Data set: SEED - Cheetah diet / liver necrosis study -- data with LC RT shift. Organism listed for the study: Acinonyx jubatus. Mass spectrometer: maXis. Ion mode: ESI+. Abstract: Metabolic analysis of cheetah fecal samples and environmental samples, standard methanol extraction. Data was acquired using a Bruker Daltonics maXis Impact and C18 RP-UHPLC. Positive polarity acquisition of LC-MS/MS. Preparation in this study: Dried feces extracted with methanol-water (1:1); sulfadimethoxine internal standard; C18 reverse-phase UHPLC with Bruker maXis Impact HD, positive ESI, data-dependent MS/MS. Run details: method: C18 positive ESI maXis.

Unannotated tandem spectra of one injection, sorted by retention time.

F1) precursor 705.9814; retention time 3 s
m/z 582.0154 (I=6) / m/z 583.0148 (I=4) / m/z 602.0237 (I=36) / m/z 622.0330 (I=5) / m/z 637.9816 (I=4) / m/z 644.0111 (I=100) / m/z 645.0135 (I=13) / m/z 646.0239 (I=5) / m/z 685.9803 (I=10) / m/z 705.9810 (I=50)

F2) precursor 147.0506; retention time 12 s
m/z 68.9834 (I=20) / m/z 84.0819 (I=99) / m/z 84.9606 (I=100) / m/z 85.0849 (I=7) / m/z 85.9619 (I=3) / m/z 86.9941 (I=22) / m/z 87.9960 (I=2) / m/z 88.9548 (I=3) / m/z 88.9928 (I=6) / m/z 100.0308 (I=2) / m/z 102.9709 (I=7) / m/z 105.0041 (I=9) / m/z 117.0430 (I=2)

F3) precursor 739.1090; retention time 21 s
m/z 100.0770 (I=9) / m/z 101.0595 (I=23) / m/z 102.0645 (I=3) / m/z 115.0712 (I=2) / m/z 118.0866 (I=100) / m/z 119.0896 (I=5) / m/z 622.0267 (I=38) / m/z 623.0298 (I=8) / m/z 644.0206 (I=3)

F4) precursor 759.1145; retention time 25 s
m/z 121.0655 (I=37) / m/z 122.0695 (I=3) / m/z 138.0927 (I=9) / m/z 140.0691 (I=8) / m/z 479.0000 (I=3) / m/z 540.0046 (I=5) / m/z 622.0273 (I=100) / m/z 623.0319 (I=12) / m/z 624.0197 (I=3) / m/z 644.0226 (I=3)

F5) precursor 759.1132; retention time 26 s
m/z 121.0645 (I=26) / m/z 138.0918 (I=19) / m/z 140.0685 (I=3) / m/z 197.0065 (I=3) / m/z 540.0096 (I=6) / m/z 621.9651 (I=3) / m/z 622.0307 (I=100) / m/z 623.0319 (I=16) / m/z 624.0413 (I=4)

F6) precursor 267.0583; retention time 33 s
m/z 110.0358 (I=5) / m/z 110.0729 (I=10) / m/z 136.0618 (I=14) / m/z 137.0454 (I=100) / m/z 138.0506 (I=11) / m/z 192.0309 (I=5)

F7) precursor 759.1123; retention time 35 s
m/z 121.0653 (I=33) / m/z 122.0682 (I=5) / m/z 138.0914 (I=18) / m/z 539.9985 (I=4) / m/z 622.0298 (I=100) / m/z 623.0340 (I=15) / m/z 624.0304 (I=2)

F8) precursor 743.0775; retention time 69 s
m/z 122.0581 (I=21) / m/z 210.0507 (I=7) / m/z 622.0270 (I=6) / m/z 644.0102 (I=100) / m/z 645.0101 (I=13)

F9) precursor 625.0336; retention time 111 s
m/z 393.9717 (I=3) / m/z 475.9952 (I=3) / m/z 477.9909 (I=4) / m/z 540.0065 (I=12) / m/z 558.0169 (I=4) / m/z 622.0290 (I=100) / m/z 623.0321 (I=17)

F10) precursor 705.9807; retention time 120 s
m/z 455.9918 (I=5) / m/z 602.0208 (I=42) / m/z 644.0079 (I=100) / m/z 645.0124 (I=15) / m/z 685.9802 (I=13) / m/z 705.9852 (I=64)

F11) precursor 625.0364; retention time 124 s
m/z 393.9711 (I=3) / m/z 455.9876 (I=3) / m/z 475.9939 (I=3) / m/z 477.9886 (I=5) / m/z 540.0065 (I=12) / m/z 558.0164 (I=4) / m/z 622.0289 (I=100) / m/z 623.0320 (I=18)

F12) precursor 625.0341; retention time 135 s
m/z 393.9704 (I=3) / m/z 455.9884 (I=2) / m/z 475.9938 (I=3) / m/z 477.9895 (I=4) / m/z 540.0070 (I=12) / m/z 558.0170 (I=4) / m/z 622.0290 (I=100) / m/z 623.0316 (I=17)

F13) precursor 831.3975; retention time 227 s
m/z 212.1023 (I=29) / m/z 226.1164 (I=14) / m/z 243.1082 (I=15) / m/z 279.1331 (I=32) / m/z 316.1285 (I=17) / m/z 333.1541 (I=16) / m/z 340.1624 (I=52) / m/z 427.1968 (I=26) / m/z 527.2244 (I=23) / m/z 544.2515 (I=100) / m/z 545.2555 (I=30) / m/z 627.3073 (I=30) / m/z 631.2825 (I=25) / m/z 831.3962 (I=55)

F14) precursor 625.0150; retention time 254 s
m/z 393.9717 (I=2) / m/z 475.9944 (I=3) / m/z 477.9895 (I=4) / m/z 540.0063 (I=11) / m/z 558.0180 (I=3) / m/z 622.0289 (I=100) / m/z 623.0312 (I=17)

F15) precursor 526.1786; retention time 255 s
m/z 196.9439 (I=3) / m/z 369.1735 (I=6) / m/z 387.1851 (I=6) / m/z 388.1898 (I=3) / m/z 405.1948 (I=10) / m/z 423.2063 (I=7) / m/z 467.1428 (I=3) / m/z 485.1510 (I=59) / m/z 486.1567 (I=11) / m/z 487.1535 (I=5) / m/z 503.1634 (I=100) / m/z 504.1645 (I=21) / m/z 505.1615 (I=10) / m/z 521.1763 (I=6)

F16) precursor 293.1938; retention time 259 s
m/z 72.0821 (I=52) / m/z 156.1376 (I=6) / m/z 157.0531 (I=9) / m/z 171.0702 (I=20) / m/z 189.0823 (I=15) / m/z 193.1231 (I=10) / m/z 194.0862 (I=50) / m/z 195.0895 (I=6) / m/z 212.0957 (I=70) / m/z 213.0985 (I=7) / m/z 230.1078 (I=100) / m/z 248.1162 (I=42) / m/z 249.1201 (I=11) / m/z 257.1168 (I=9)

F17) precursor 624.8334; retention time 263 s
m/z 393.9706 (I=2) / m/z 455.9878 (I=2) / m/z 475.9931 (I=3) / m/z 477.9909 (I=4) / m/z 540.0069 (I=11) / m/z 558.0172 (I=4) / m/z 622.0287 (I=100) / m/z 623.0316 (I=17)

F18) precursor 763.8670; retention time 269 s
m/z 86.0975 (I=6) / m/z 155.0822 (I=5) / m/z 159.0904 (I=19) / m/z 205.0981 (I=6) / m/z 213.1611 (I=6) / m/z 242.1141 (I=13) / m/z 282.1149 (I=5) / m/z 302.1497 (I=100) / m/z 303.1536 (I=14) / m/z 355.1671 (I=6) / m/z 428.1942 (I=9) / m/z 671.3389 (I=5) / m/z 729.3348 (I=13) / m/z 730.3363 (I=6)

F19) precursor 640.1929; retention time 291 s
m/z 498.2192 (I=4) / m/z 520.2436 (I=8) / m/z 521.2370 (I=4) / m/z 526.2593 (I=30) / m/z 527.2607 (I=7) / m/z 538.2513 (I=15) / m/z 539.2548 (I=4) / m/z 540.2556 (I=6) / m/z 542.2232 (I=5) / m/z 544.2676 (I=11) / m/z 545.2652 (I=4) / m/z 602.0247 (I=8) / m/z 622.1812 (I=5) / m/z 640.1878 (I=100)

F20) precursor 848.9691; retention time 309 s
m/z 133.0605 (I=27) / m/z 204.0978 (I=30) / m/z 275.1401 (I=19) / m/z 284.1405 (I=37) / m/z 312.1544 (I=49) / m/z 330.1672 (I=67) / m/z 344.1816 (I=38) / m/z 383.2072 (I=20) / m/z 415.2571 (I=20) / m/z 443.2497 (I=100) / m/z 457.2640 (I=22) / m/z 556.3325 (I=43) / m/z 640.3073 (I=27) / m/z 753.3951 (I=45)

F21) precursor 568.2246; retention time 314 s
m/z 236.0639 (I=5) / m/z 452.2491 (I=48) / m/z 453.2494 (I=13) / m/z 470.2567 (I=100) / m/z 471.2616 (I=27) / m/z 472.2602 (I=5) / m/z 488.2693 (I=85) / m/z 489.2713 (I=23) / m/z 500.2799 (I=4) / m/z 506.2789 (I=12) / m/z 507.2839 (I=5) / m/z 550.2170 (I=6) / m/z 565.3278 (I=5) / m/z 568.2254 (I=33)

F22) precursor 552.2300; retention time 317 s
m/z 393.2128 (I=17) / m/z 395.2249 (I=69) / m/z 396.2310 (I=31) / m/z 411.2177 (I=20) / m/z 413.2364 (I=100) / m/z 414.2377 (I=28) / m/z 431.2448 (I=28) / m/z 445.2334 (I=17) / m/z 463.2335 (I=15) / m/z 481.2459 (I=14) / m/z 493.1927 (I=93) / m/z 494.1990 (I=15) / m/z 511.2014 (I=49) / m/z 512.1998 (I=16)

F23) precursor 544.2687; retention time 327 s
m/z 147.1179 (I=5) / m/z 162.1131 (I=16) / m/z 505.2855 (I=7) / m/z 542.2792 (I=5) / m/z 544.2666 (I=100)

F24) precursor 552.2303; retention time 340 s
m/z 395.2265 (I=69) / m/z 396.2301 (I=24) / m/z 413.2368 (I=100) / m/z 414.2397 (I=31) / m/z 431.2473 (I=36) / m/z 432.2516 (I=8) / m/z 493.1942 (I=86) / m/z 494.1970 (I=21) / m/z 511.2039 (I=99) / m/z 512.2074 (I=29) / m/z 513.2018 (I=10) / m/z 529.2132 (I=81) / m/z 530.2167 (I=23) / m/z 547.2233 (I=17)

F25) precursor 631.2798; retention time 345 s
m/z 180.1027 (I=26) / m/z 329.1176 (I=61) / m/z 341.1203 (I=10) / m/z 347.1277 (I=94) / m/z 348.1313 (I=15) / m/z 359.1265 (I=11) / m/z 365.1390 (I=67) / m/z 366.1438 (I=11) / m/z 377.1405 (I=11) / m/z 452.1842 (I=19) / m/z 506.1963 (I=17) / m/z 508.2097 (I=35) / m/z 509.2147 (I=15) / m/z 631.2803 (I=100)

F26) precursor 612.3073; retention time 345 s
m/z 146.0578 (I=6) / m/z 180.1022 (I=29) / m/z 190.0849 (I=5) / m/z 202.0842 (I=49) / m/z 303.1706 (I=14) / m/z 313.1526 (I=100) / m/z 314.1562 (I=12) / m/z 325.1530 (I=50) / m/z 326.1558 (I=7) / m/z 329.1170 (I=7) / m/z 347.1291 (I=7) / m/z 365.1388 (I=8) / m/z 367.1615 (I=4) / m/z 490.2322 (I=9)

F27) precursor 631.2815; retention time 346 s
m/z 180.1033 (I=14) / m/z 329.1166 (I=52) / m/z 330.1214 (I=20) / m/z 347.1283 (I=89) / m/z 348.1328 (I=18) / m/z 359.1276 (I=11) / m/z 365.1388 (I=74) / m/z 366.1428 (I=13) / m/z 452.1849 (I=18) / m/z 506.1978 (I=24) / m/z 507.1982 (I=11) / m/z 508.2106 (I=35) / m/z 509.2159 (I=11) / m/z 631.2818 (I=100)

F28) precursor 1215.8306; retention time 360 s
m/z 819.5057 (I=4) / m/z 820.5136 (I=4) / m/z 821.5237 (I=16) / m/z 822.5270 (I=8) / m/z 823.5391 (I=100) / m/z 824.5429 (I=52) / m/z 825.5446 (I=15) / m/z 826.5465 (I=3)

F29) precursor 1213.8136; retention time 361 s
m/z 429.2396 (I=3) / m/z 435.2491 (I=22) / m/z 436.2526 (I=5) / m/z 819.5080 (I=100) / m/z 820.5118 (I=91) / m/z 821.5146 (I=31) / m/z 822.5173 (I=8) / m/z 823.5075 (I=5) / m/z 825.5240 (I=16) / m/z 826.5270 (I=8) / m/z 837.5207 (I=4) / m/z 838.5192 (I=4) / m/z 1210.7883 (I=4) / m/z 1211.7877 (I=2)

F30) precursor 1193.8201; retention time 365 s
m/z 411.2531 (I=8) / m/z 412.2600 (I=2) / m/z 413.2673 (I=100) / m/z 414.2704 (I=26) / m/z 415.2760 (I=4) / m/z 431.2807 (I=4) / m/z 803.5433 (I=10) / m/z 804.5460 (I=5) / m/z 805.5447 (I=2)

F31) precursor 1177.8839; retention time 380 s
m/z 339.2686 (I=9) / m/z 340.2718 (I=2) / m/z 357.2795 (I=100) / m/z 358.2825 (I=38) / m/z 359.2855 (I=5) / m/z 375.2895 (I=26) / m/z 376.2929 (I=7) / m/z 393.2998 (I=3) / m/z 767.5821 (I=4) / m/z 768.5849 (I=2) / m/z 785.5923 (I=21) / m/z 786.5957 (I=11) / m/z 787.5995 (I=3)

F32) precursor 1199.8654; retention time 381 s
m/z 413.2664 (I=3) / m/z 415.2823 (I=100) / m/z 416.2857 (I=26) / m/z 417.2888 (I=4) / m/z 433.2928 (I=12) / m/z 434.2955 (I=3) / m/z 807.5739 (I=17) / m/z 808.5771 (I=9) / m/z 809.5811 (I=3)

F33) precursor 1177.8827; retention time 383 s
m/z 339.2689 (I=7) / m/z 355.2638 (I=4) / m/z 357.2793 (I=100) / m/z 358.2827 (I=27) / m/z 359.2856 (I=4) / m/z 373.2740 (I=6) / m/z 374.2777 (I=2) / m/z 375.2896 (I=15) / m/z 376.2931 (I=4) / m/z 783.5761 (I=2) / m/z 785.5917 (I=9) / m/z 786.5954 (I=5)

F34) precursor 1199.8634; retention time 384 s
m/z 413.2664 (I=100) / m/z 414.2695 (I=29) / m/z 415.2816 (I=70) / m/z 416.2857 (I=19) / m/z 417.2888 (I=3) / m/z 433.2921 (I=9) / m/z 434.2951 (I=3) / m/z 805.5562 (I=3) / m/z 807.5739 (I=10) / m/z 808.5778 (I=5)

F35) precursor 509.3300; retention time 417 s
m/z 165.0910 (I=78) / m/z 166.0950 (I=8) / m/z 173.1050 (I=4) / m/z 205.1216 (I=35) / m/z 206.1223 (I=6) / m/z 245.0475 (I=100) / m/z 246.0487 (I=11) / m/z 285.0801 (I=24) / m/z 286.0809 (I=9) / m/z 287.0764 (I=5) / m/z 337.2712 (I=6)

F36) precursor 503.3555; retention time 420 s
m/z 501.3558 (I=17) / m/z 503.3569 (I=100)

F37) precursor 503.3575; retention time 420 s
m/z 410.1226 (I=1) / m/z 501.3537 (I=26) / m/z 503.3559 (I=100)

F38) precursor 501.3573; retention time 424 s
m/z 485.3557 (I=4) / m/z 501.3547 (I=100)

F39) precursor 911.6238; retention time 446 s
m/z 501.3604 (I=5) / m/z 911.6273 (I=100)

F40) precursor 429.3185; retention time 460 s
m/z 165.0909 (I=84) / m/z 166.0993 (I=9) / m/z 179.1061 (I=6) / m/z 205.1267 (I=6) / m/z 311.2912 (I=9) / m/z 429.3187 (I=100)

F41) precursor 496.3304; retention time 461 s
m/z 493.3250 (I=5) / m/z 496.3286 (I=100)

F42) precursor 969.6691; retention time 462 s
m/z 969.6697 (I=100)

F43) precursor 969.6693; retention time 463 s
m/z 969.6727 (I=100)

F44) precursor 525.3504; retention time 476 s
m/z 252.1586 (I=3) / m/z 525.3489 (I=100)

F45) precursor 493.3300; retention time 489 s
m/z 128.9562 (I=3) / m/z 493.3307 (I=100)

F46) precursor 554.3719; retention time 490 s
m/z 184.8898 (I=2) / m/z 389.2490 (I=3) / m/z 447.2948 (I=1) / m/z 505.3425 (I=2) / m/z 515.3117 (I=9) / m/z 516.3198 (I=4) / m/z 554.3724 (I=100)

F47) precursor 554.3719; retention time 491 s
m/z 313.1979 (I=1) / m/z 389.2500 (I=2) / m/z 515.3079 (I=2) / m/z 516.3182 (I=2) / m/z 551.3806 (I=1) / m/z 551.6244 (I=1) / m/z 554.3726 (I=100)

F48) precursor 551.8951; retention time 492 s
m/z 157.1019 (I=75) / m/z 389.2437 (I=73) / m/z 515.3098 (I=100)

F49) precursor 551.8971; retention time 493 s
m/z 550.6254 (I=100)

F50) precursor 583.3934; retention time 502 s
m/z 447.2958 (I=2) / m/z 558.0227 (I=2) / m/z 583.3918 (I=100)

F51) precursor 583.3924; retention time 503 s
m/z 558.0078 (I=1) / m/z 563.3702 (I=2) / m/z 583.3940 (I=100)

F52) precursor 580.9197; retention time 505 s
m/z 117.0912 (I=100) / m/z 563.3807 (I=99)

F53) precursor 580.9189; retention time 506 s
m/z 184.8873 (I=78) / m/z 447.3022 (I=100)

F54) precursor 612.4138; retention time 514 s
m/z 340.2101 (I=2) / m/z 612.4146 (I=100)

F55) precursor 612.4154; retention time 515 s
m/z 184.8885 (I=1) / m/z 389.2524 (I=2) / m/z 447.3022 (I=1) / m/z 612.4139 (I=100)

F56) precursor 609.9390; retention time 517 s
m/z 184.8878 (I=60) / m/z 389.2509 (I=57) / m/z 447.2940 (I=100)

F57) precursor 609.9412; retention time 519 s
m/z 308.1492 (I=100) / m/z 355.0763 (I=79)

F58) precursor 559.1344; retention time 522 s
m/z 223.0668 (I=6) / m/z 224.0611 (I=6) / m/z 300.0658 (I=13) / m/z 301.0618 (I=9) / m/z 355.0677 (I=7) / m/z 357.0785 (I=6) / m/z 559.1288 (I=100)

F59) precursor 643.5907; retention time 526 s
m/z 121.0146 (I=9) / m/z 137.0098 (I=13) / m/z 153.0058 (I=6) / m/z 155.0177 (I=4) / m/z 171.0165 (I=6) / m/z 391.3054 (I=8) / m/z 392.3085 (I=2) / m/z 393.3081 (I=4) / m/z 641.4366 (I=100) / m/z 641.9413 (I=62) / m/z 643.5922 (I=4)

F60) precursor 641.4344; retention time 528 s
m/z 121.0140 (I=7) / m/z 137.0079 (I=5) / m/z 153.0041 (I=4) / m/z 171.0165 (I=3) / m/z 391.3080 (I=4) / m/z 392.3118 (I=1) / m/z 447.2947 (I=1) / m/z 475.1965 (I=2) / m/z 505.3347 (I=1) / m/z 641.4352 (I=100)
